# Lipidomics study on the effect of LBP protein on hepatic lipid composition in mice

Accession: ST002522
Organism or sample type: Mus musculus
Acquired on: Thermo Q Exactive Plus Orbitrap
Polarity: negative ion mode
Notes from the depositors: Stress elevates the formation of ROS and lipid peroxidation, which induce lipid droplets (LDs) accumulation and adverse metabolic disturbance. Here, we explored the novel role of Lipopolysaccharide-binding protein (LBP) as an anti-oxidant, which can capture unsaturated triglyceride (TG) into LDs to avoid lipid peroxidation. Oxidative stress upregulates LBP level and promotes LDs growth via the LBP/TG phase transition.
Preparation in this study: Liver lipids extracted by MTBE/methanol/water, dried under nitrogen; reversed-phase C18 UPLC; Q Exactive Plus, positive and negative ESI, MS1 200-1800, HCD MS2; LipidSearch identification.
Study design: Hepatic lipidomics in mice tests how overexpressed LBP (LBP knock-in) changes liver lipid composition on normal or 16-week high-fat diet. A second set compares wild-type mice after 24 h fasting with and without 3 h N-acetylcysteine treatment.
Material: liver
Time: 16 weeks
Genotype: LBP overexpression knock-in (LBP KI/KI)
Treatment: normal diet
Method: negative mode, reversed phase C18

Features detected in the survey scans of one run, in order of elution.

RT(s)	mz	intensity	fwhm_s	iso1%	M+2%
431	310.856	5.3e4	32	-	-
431	316.034	4.7e4	49	-	-
431	526.864	4.7e4	54	-	-
431	215.064	4.7e4	30	-	-
431	780.821	4.3e4	14	-	-
431	406.878	4.1e4	62	-	-
432	254.915	2.1e5	295	-	-
432	806.493	5.8e4	20	-	-
434	887.501	1.2e5	7	-	-
434	390.889	1.1e5	153	-	-
434	443.863	6.4e4	118	-	-
434	955.489	6.0e4	5	-	-
434	506.859	4.4e4	92	-	-
434	307.853	4.0e4	15	-	-
435	780.478	1.6e5	11	46	-
435	368.887	1.5e5	141	-	-
435	294.951	1.3e5	243	-	-
435	536.881	8.9e4	95	-	-
436	588.894	1.9e5	143	-	-
436	925.503	8.6e4	9	-	-
436	308.914	7.4e4	149	-	-
436	386.857	6.2e4	86	-	-
436	708.824	5.7e4	68	-	-
436	252.776	4.8e4	88	-	-
436	392.893	4.0e4	22	-	-
438	857.514	3.4e5	11	57	16
438	520.907	3.0e5	148	12	-
438	306.917	1.5e5	157	-	-
438	618.474	1.5e5	5	-	-
438	922.556	1.4e5	7	61	-
438	743.482	1.2e5	8	49	-
438	843.499	7.0e4	8	-	-
438	652.453	6.2e4	8	-	-
438	515.893	5.3e4	57	-	-
438	240.927	5.0e4	92	-	-
438	604.807	4.6e4	30	-	-
438	411.878	4.6e4	38	-	-
438	363.940	4.4e4	43	-	-
438	513.340	4.2e4	82	-	-
438	229.179	4.0e4	28	-	-
